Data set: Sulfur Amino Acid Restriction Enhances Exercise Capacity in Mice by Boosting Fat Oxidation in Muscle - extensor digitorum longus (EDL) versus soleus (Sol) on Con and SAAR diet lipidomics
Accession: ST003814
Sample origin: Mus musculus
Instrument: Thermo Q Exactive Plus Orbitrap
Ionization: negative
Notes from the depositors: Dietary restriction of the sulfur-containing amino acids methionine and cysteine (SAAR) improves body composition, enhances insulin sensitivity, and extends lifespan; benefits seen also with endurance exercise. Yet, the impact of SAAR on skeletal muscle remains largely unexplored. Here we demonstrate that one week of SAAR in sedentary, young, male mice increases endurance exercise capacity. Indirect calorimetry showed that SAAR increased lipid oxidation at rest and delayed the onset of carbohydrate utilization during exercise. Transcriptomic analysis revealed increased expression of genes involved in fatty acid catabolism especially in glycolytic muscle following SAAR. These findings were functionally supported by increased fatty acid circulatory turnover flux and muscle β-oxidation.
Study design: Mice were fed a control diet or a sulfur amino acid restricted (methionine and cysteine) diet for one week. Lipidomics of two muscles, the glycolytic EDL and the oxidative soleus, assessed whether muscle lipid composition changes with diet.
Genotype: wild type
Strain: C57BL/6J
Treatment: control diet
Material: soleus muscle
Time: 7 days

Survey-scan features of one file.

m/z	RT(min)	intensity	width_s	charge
405.177	5.57	1.2e6	13	-
483.201	5.57	7.0e5	22	-
557.238	5.57	5.7e5	64	-
455.169	5.57	4.0e5	15	-
469.185	5.57	3.9e5	29	-
522.264	5.57	3.7e5	32	-
221.852	5.57	2.3e5	21	-
479.214	5.57	2.2e5	11	-
263.994	5.57	1.9e5	15	-
541.286	5.59	1.7e5	17	-
451.255	5.62	3.1e5	32	-
613.308	5.62	2.0e5	25	-
409.164	5.64	5.8e5	25	-
341.109	5.64	4.9e5	53	-
596.301	5.64	2.9e5	32	-
404.201	5.64	1.6e5	21	-
467.205	5.66	4.7e5	34	-
539.271	5.66	4.2e5	22	-
465.235	5.66	3.7e5	22	-
201.026	5.66	1.8e5	36	-
669.334	5.69	4.6e5	57	-
451.220	5.69	4.5e5	25	-
491.214	5.69	2.5e5	36	-
236.971	5.69	1.5e5	31	-
505.266	5.71	1.1e6	67	1
431.229	5.71	9.3e5	39	1
545.237	5.71	5.7e5	28	-
501.211	5.71	3.0e5	34	-
391.199	5.71	2.3e5	28	-
743.371	5.71	2.0e5	42	-
219.855	5.71	1.8e5	28	-
251.096	5.71	1.8e5	15	-
584.300	5.71	1.6e5	29	-
508.204	5.71	1.4e5	18	-
471.201	5.73	7.8e5	32	-
475.220	5.73	3.1e5	50	-
329.176	5.76	4.3e5	29	-
555.222	5.78	3.9e5	34	-
505.230	5.78	3.8e5	67	-
449.241	5.78	3.0e5	45	-
